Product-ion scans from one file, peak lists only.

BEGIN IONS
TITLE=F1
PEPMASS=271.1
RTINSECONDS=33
146.9 100
62.0 76
148.9 63
184.2 59
167.2 51
247.4 50
98.7 49
176.0 49
220.1 49
97.2 45
88.7 45
239.0 43
65.9 40
END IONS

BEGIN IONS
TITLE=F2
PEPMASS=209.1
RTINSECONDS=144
134.9 100
186.0 71
168.0 34
79.0 19
155.9 17
152.9 16
98.9 15
95.3 14
END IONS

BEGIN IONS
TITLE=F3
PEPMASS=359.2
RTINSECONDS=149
220.1 100
213.2 65
300.2 64
66.1 56
194.0 55
98.5 53
131.7 51
72.0 49
END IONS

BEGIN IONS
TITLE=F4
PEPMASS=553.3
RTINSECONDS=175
553.3 100
391.2 21
535.2 12
463.3 4
373.2 4
61.5 2
253.4 2
489.2 2
270.9 2
83.0 2
132.0 2
61.5 2
280.5 2
94.9 2
60.9 2
53.1 2
61.2 2
END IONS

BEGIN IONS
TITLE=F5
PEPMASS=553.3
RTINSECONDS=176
220.1 100
101.8 60
61.8 59
300.4 57
51.0 56
92.7 53
66.6 48
END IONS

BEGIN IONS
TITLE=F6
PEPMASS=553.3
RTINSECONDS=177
154.3 100
336.9 98
137.6 95
245.9 93
214.3 90
437.0 89
91.3 84
138.1 84
248.1 84
65.3 82
57.6 82
460.7 81
128.5 79
END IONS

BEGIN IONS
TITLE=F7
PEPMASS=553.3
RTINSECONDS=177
553.3 100
215.0 25
304.2 4
190.3 3
292.8 3
526.5 3
298.6 3
412.7 3
295.7 3
348.9 3
97.7 3
120.4 3
304.9 3
100.6 3
185.3 3
403.6 2
82.8 2
405.0 2
END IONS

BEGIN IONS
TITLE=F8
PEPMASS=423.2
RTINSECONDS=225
220.1 100
73.9 78
271.2 71
146.4 71
223.6 70
365.1 67
55.5 62
83.6 60
END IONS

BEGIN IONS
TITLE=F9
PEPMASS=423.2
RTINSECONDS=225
423.2 100
215.8 88
185.0 28
304.3 23
261.1 17
311.5 16
418.4 15
74.3 14
227.7 13
123.3 12
128.5 12
54.0 11
END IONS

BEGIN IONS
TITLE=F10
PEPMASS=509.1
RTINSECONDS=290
105.1 100
155.1 85
91.1 75
220.1 71
115.1 69
223.1 50
67.1 49
152.2 49
68.3 48
313.7 48
67.8 46
END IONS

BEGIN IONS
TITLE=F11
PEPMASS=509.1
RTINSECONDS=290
201.1 100
229.1 85
215.2 79
183.1 69
211.1 36
173.1 36
304.3 22
155.1 22
105.1 21
257.1 20
187.1 19
62.5 15
127.9 15
115.9 15
109.0 14
67.1 14
92.9 14
128.3 14
END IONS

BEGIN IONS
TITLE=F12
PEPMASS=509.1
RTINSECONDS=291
220.1 100
215.9 71
105.5 66
474.9 65
96.2 63
75.3 62
55.5 61
END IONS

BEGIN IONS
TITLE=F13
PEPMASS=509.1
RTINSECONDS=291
220.1 100
53.8 76
65.1 73
100.1 67
164.0 67
67.2 67
289.5 67
152.6 64
167.0 63
END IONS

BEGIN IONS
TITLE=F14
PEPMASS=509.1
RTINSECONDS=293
220.1 100
236.1 89
405.6 87
61.4 85
117.8 83
427.2 82
76.2 82
63.3 80
78.0 74
56.9 72
END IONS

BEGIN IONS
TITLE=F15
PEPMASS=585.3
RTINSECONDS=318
525.3 100
214.9 7
58.4 3
END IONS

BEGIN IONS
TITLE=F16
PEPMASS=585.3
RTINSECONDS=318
525.3 100
113.1 35
95.1 32
454.9 24
322.6 24
82.1 23
268.3 23
67.4 22
248.4 22
432.4 21
80.0 21
97.3 20
END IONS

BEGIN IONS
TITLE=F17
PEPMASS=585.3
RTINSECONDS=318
116.8 100
220.1 98
189.5 94
348.9 91
316.8 90
76.5 89
123.7 85
56.5 83
95.1 82
52.4 76
END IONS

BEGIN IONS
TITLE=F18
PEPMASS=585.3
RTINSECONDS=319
525.3 100
214.9 16
304.2 3
186.3 3
58.4 3
50.2 2
113.1 2
163.8 2
553.0 2
65.9 2
END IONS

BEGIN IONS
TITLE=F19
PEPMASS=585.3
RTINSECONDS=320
220.1 100
52.7 86
312.1 85
150.7 83
62.5 81
98.2 81
78.4 79
167.3 79
60.2 79
106.1 77
50.6 74
END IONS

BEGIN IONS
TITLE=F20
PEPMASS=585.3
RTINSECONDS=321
540.3 100
287.7 97
61.1 89
263.0 87
192.0 85
116.5 83
71.2 82
END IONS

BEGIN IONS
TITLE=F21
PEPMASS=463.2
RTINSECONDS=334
215.5 100
463.2 96
304.3 25
93.1 15
157.8 15
51.9 13
58.8 12
END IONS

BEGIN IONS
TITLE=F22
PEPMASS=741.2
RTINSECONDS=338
109.1 100
67.1 86
220.1 28
446.7 24
261.7 23
206.1 23
118.9 21
215.6 20
162.8 19
105.1 18
142.9 18
141.4 17
END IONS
